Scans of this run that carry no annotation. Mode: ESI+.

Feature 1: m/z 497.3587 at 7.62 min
strong (>30%): 497.366 397.310
medium (5-30%): 495.409 495.345 491.581 481.355 480.348 479.339 465.286 441.799 437.314 436.417 398.313 395.251 392.819 371.256 345.202 343.233 337.217 331.232 327.094 271.172 249.205 248.122 208.133 140.075 135.087 97.012

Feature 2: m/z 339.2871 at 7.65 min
strong (>30%): 337.298 337.221 337.079 305.240 271.147 207.105 204.177 193.154 180.107 165.118 159.110 125.098 121.104 107.087 97.066 97.047 95.085
medium (5-30%): 325.228 287.279 133.097

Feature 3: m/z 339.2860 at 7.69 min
strong (>30%): 339.284
medium (5-30%): 324.334 324.301 305.223 296.145 282.324 241.187 178.129 149.005 123.081 111.081 107.070 105.074

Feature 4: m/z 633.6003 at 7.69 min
strong (>30%): 317.300
medium (5-30%): 573.178 547.233 546.216 502.246 501.237 498.230 497.187 339.295 319.329 318.302 299.291 169.190 141.166
weak (<5%): 619.418 598.277 578.225 488.226 471.330 340.309 331.144 303.078 249.159 195.043 188.831 167.061 159.116 114.131

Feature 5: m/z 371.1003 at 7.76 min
strong (>30%): 285.011 267.000
medium (5-30%): 355.072 301.062 300.061 299.063 287.006 286.011 283.032 281.053 269.975 268.979 268.000 250.970 225.047 167.057 149.047
weak (<5%): 356.070 303.021 286.074 265.025 248.987 227.021 177.167 169.031 168.057 133.015 123.120

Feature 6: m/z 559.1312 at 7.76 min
strong (>30%): 559.130
medium (5-30%): 358.059 357.071 301.057 299.059 287.016 285.010 283.050 269.002 225.044 223.068
weak (<5%): 378.302 373.092 367.204 359.041 356.088 356.065 302.064 300.057 281.061 227.039 226.057 224.062 209.033 193.119 159.116 109.026 95.082

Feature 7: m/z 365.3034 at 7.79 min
strong (>30%): 365.301
medium (5-30%): 363.310 363.258 347.266 258.180 201.170 187.149 185.132 183.106 175.136 164.145 163.144 161.095 159.108 157.102 147.115 146.111 145.104 137.092 135.125 133.099 128.066 123.087 119.088 115.054 109.068 109.053 107.088

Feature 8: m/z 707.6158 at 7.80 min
strong (>30%): 365.297
medium (5-30%): 377.237 366.300
weak (<5%): 705.517 705.470 378.249 364.274 363.282

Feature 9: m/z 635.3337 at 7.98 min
strong (>30%): 635.331 348.193
medium (5-30%): 633.417 592.340 576.304 575.310 531.341 483.271 483.235 473.266 355.140 353.257 327.137 278.157 274.179 269.140 259.144 237.997 233.114 230.103 229.083 214.176 183.122 161.131 126.066 109.104 95.085 95.050

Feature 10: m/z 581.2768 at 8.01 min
strong (>30%): 581.275 532.247 531.236 504.247 503.245
medium (5-30%): 564.286 563.255 559.875 553.286 535.265 509.231 488.311 477.287 465.235 412.290 393.210 317.193 311.317 249.189 244.139 209.131 206.114 163.118 117.069 111.079 107.973 105.063 98.057

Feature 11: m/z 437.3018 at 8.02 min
strong (>30%): 169.026 113.001
medium (5-30%): 422.380 397.305 378.324 378.246 377.252 362.200 327.279 326.242 291.210 278.162 227.141 201.129 171.034 160.122 135.079 133.105 119.084 111.113 109.061
weak (<5%): 353.282 303.158 257.066 169.806 153.069 145.087

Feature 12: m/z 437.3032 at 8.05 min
strong (>30%): 169.027 112.999
medium (5-30%): 434.279 421.352 387.256 383.324 323.228 291.787 264.206 241.173 225.161 212.146 190.148 155.004 133.106
weak (<5%): 221.128

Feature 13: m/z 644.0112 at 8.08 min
strong (>30%): 640.563 629.563 519.499 516.487 504.493 500.481 378.347 370.191 327.232 321.246 321.172 297.272 295.289 284.162 282.233 263.241 229.161 211.145 189.126 185.129 175.142 171.114 171.023 161.061 159.103 145.096 134.061 116.093

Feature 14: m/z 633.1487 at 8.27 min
strong (>30%): 633.148
medium (5-30%): 631.355 357.069 285.007 223.059
weak (<5%): 494.493 476.478 431.088 373.091 372.106 367.315 359.074 359.036 356.071 355.069 301.057 300.077 299.059 288.010 287.010 286.007 283.049 281.052 268.999 267.993 267.003 226.043 225.063

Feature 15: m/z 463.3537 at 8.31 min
strong (>30%): 463.351
medium (5-30%): 461.309 423.314 322.275 294.315 281.059 226.044 185.078 163.146 111.113
weak (<5%): 461.275 461.246 458.838 427.175 411.360 265.025 230.888 229.167 225.056 209.800 189.002 187.114 173.136 123.964

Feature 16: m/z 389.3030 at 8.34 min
strong (>30%): 389.298
medium (5-30%): 387.323 387.193 387.101 373.216 346.138 295.239 229.122 225.053 217.192 213.175 197.128 182.113 174.054 173.081 158.100 157.103 156.130 148.119 147.120 142.081 138.138 138.026 137.140
weak (<5%): 361.066 292.190 233.188 149.026

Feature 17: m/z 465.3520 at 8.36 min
strong (>30%): 465.347 463.349
medium (5-30%): 463.471 445.277 445.022 439.270 429.319 429.292 405.356 369.287 298.177 295.319 294.334 276.269 275.160 272.010 227.187 221.156 191.165 184.888 176.138 157.079 137.103 133.069 131.087 113.059

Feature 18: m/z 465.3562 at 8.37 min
strong (>30%): 465.354 463.360
medium (5-30%): 359.281 313.092 292.198 265.256 207.118 173.135 128.073 124.085 98.976 95.086
weak (<5%): 449.377 175.839

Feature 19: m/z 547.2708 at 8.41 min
strong (>30%): 547.278
medium (5-30%): 519.281 517.249 516.255 504.259 503.244 488.225 476.269 476.222 475.215 474.207 473.206 461.225
weak (<5%): 545.392 533.252 532.252 521.288 505.267 491.250 490.227 489.221 487.276 477.253 477.223 463.199 462.218 460.254 445.253

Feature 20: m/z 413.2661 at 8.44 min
strong (>30%): 301.143 189.012
medium (5-30%): 411.308 379.137 363.244 317.236 302.139 287.223 275.184 267.177 247.169 237.059 227.173 221.131 213.158 201.156 191.179 190.018 189.180 189.092 161.115 159.109 157.101 153.091 147.126 145.105 136.091 124.076

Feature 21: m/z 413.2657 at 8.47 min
strong (>30%): 301.136 189.020
medium (5-30%): 393.372 311.255 302.199 302.135 264.223 261.194 241.208 235.171 215.173 210.140 201.151 201.123 189.166 173.128 171.010 161.138 160.124 159.097 149.135 145.108 137.139 135.123 131.089 121.082 119.083 95.083

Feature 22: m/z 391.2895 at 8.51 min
strong (>30%): 157.101 149.022
medium (5-30%): 389.292 371.866 294.250 265.015 264.212 255.085 251.163 250.174 199.150 197.130 171.111 167.028 164.905 159.111 158.094 150.029 142.072 137.127 130.068 125.067 111.048 109.103 107.079 97.109
weak (<5%): 232.105 211.151

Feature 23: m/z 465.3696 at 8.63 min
strong (>30%): 465.364
medium (5-30%): 155.018
weak (<5%): 463.371 463.058 462.370 417.315 415.259 390.375 354.192 351.167 343.330 333.336 300.077 283.011 282.263 269.034 245.224 245.028 207.070 207.035 194.144 160.101 147.129 139.067 133.091 131.094 109.047 97.098

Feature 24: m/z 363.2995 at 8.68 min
strong (>30%): 179.144 135.077
medium (5-30%): 361.271 361.241 361.131 345.266 332.291 332.243 331.258 307.219 282.095 275.212 250.161 191.140 183.113 180.144 163.125 161.089 158.112 152.116 149.088 143.081 137.125 137.025 135.108 133.107 123.077 96.047

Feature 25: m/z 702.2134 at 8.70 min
strong (>30%): 359.029 356.073 355.069 341.016 299.058 285.008 281.050 223.063
medium (5-30%): 430.087 429.087 371.105 371.066 361.029 360.025 357.068 343.019 342.017 301.061 300.066 297.080 287.013 286.010 283.046 266.993 239.092 225.041 224.066 167.057

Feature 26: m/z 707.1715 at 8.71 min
strong (>30%): 707.179
medium (5-30%): 705.571 705.475 533.420 424.307 358.051 357.083 357.059 356.055 355.083 343.006 340.985 301.091 300.087 299.076 287.037 286.994 286.047 283.052 282.058 225.081 225.040 224.080 223.095 223.060 195.119 150.038 95.101

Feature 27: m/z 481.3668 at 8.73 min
strong (>30%): 481.371
medium (5-30%): 441.310 421.195 283.806 231.225 226.259 195.069 174.131 171.121 121.091 113.003
weak (<5%): 419.358 369.281

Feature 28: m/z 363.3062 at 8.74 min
strong (>30%): 361.259 253.200 252.193 251.184 237.168 223.160 211.155 195.121 157.104
medium (5-30%): 363.312 361.226 238.172 211.129 199.150 197.145 196.130 185.135 183.138 183.106 181.094 158.109 155.092 147.122 145.113 143.084 132.153 109.095 105.067

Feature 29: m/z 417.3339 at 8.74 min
strong (>30%): 334.106 237.065 226.171 224.161 217.160 203.081 159.105 149.021 133.089

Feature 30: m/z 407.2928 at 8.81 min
strong (>30%): 141.053
medium (5-30%): 405.270 402.033 329.007 253.081 252.175 223.144 200.129 197.130 193.173 191.144 176.114 175.149 172.108 172.082 155.015 129.052 125.055 123.044 121.029

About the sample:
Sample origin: Oculina patagonica
Acquired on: maXis
Treatment: uninfected control
Setting: 28 °C
Method: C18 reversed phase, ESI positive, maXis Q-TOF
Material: coral tissue
Project: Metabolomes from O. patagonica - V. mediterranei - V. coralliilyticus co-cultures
